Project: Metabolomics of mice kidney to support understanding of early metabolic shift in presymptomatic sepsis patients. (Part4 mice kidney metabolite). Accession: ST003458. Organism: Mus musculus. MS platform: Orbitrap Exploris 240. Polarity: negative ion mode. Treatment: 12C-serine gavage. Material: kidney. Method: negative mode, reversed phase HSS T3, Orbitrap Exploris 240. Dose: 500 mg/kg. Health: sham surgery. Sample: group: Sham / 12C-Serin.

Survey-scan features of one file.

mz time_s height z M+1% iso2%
123.878 338 4.7e4 - - -
153.913 338 4.6e4 - - -
293.114 339 3.1e5 - - -
193.877 339 7.7e4 - - -
257.914 339 7.3e4 - - -
275.880 339 4.6e4 - - -
432.160 340 6.5e4 - - -
316.188 340 6.3e4 - - -
354.143 340 5.8e4 - - -
239.053 340 1.9e5 - - -
424.057 340 1.7e5 - - -
404.000 340 1.2e5 - - -
414.029 340 1.2e5 - - -
317.126 340 9.9e4 - - -
393.128 340 8.1e4 - - -
405.997 340 7.4e4 - - -
379.060 340 6.5e4 - - -
344.182 340 6.1e4 - - -
347.122 340 4.6e4 - - -
306.008 341 2.5e5 - - -
316.036 341 2.2e5 - - -
341.984 341 2.0e5 - - -
411.165 341 1.5e5 - - -
343.981 341 1.2e5 - - -
308.005 341 8.5e4 - - -
285.107 341 5.6e4 - - -
272.162 341 5.0e4 - - -
375.188 342 1.0e5 - - -
489.182 342 9.0e4 - - -
748.437 342 8.9e4 - - -
119.908 342 6.8e4 - - -
158.082 342 4.7e4 - - -
207.931 342 2.1e5 - - -
221.842 342 1.4e5 - - -
192.993 342 9.7e4 - - -
332.183 342 9.6e4 - - -
219.863 342 7.9e4 - - -
238.969 342 7.0e4 - - -
236.929 342 6.7e4 - - -
163.941 342 6.5e4 - - -
465.787 342 6.0e4 - - -
187.873 342 5.3e4 - - -
231.135 343 1.9e5 - - -
128.878 343 1.7e5 - - -
172.830 343 8.6e4 - - -
255.822 343 8.1e4 - - -
201.889 343 7.6e4 - - -
265.851 343 6.4e4 - - -
511.793 343 6.3e4 1 26 -
243.890 343 5.3e4 - - -
91.912 343 4.9e4 - - -
137.899 344 2.9e5 - - -
207.837 344 2.6e5 - - -
205.840 344 2.4e5 - - -
197.902 344 1.5e5 - - -
167.928 344 1.3e5 - - -
346.162 344 1.1e5 - - -
209.834 344 9.7e4 - - -
195.811 344 8.1e4 - - -
199.899 344 6.5e4 - - -
234.924 344 5.7e4 - - -
368.995 344 5.6e4 - - -
179.936 344 4.6e4 - - -
229.874 345 2.5e5 - - -
131.035 345 2.0e5 - - -
239.903 345 1.5e5 - - -
170.833 345 1.5e5 - - -
161.850 345 9.6e4 - - -
257.819 345 7.5e4 - - -
238.875 345 7.4e4 - - -
129.867 345 7.3e4 - - -
217.018 345 7.3e4 - - -
240.855 345 7.0e4 - - -
223.902 345 6.8e4 - - -
712.473 345 6.6e4 - - -
389.053 345 5.7e4 - - -
255.900 345 5.2e4 - - -
293.885 345 5.2e4 - - -
219.845 345 2.5e5 - - -
211.918 345 2.3e5 - - -
183.848 345 2.0e5 - - -
187.861 345 1.5e5 - - -
371.266 345 1.2e5 - - -
163.847 345 1.0e5 - - -
189.858 345 8.9e4 - - -
197.890 345 8.3e4 - - -
248.903 345 6.6e4 - - -
228.846 345 6.5e4 - - -
233.861 345 4.9e4 - - -
199.805 345 4.6e4 - - -
385.161 346 8.1e4 - - -
494.790 346 6.5e4 - - -
155.874 347 2.4e5 - - -
279.135 347 2.0e5 - - -
277.119 347 1.5e5 - - -
357.214 347 6.6e4 - - -
857.438 347 5.1e4 - - -
378.945 347 2.3e5 1 11 91
593.310 347 2.2e5 2 57 -
301.026 347 2.2e5 - - -
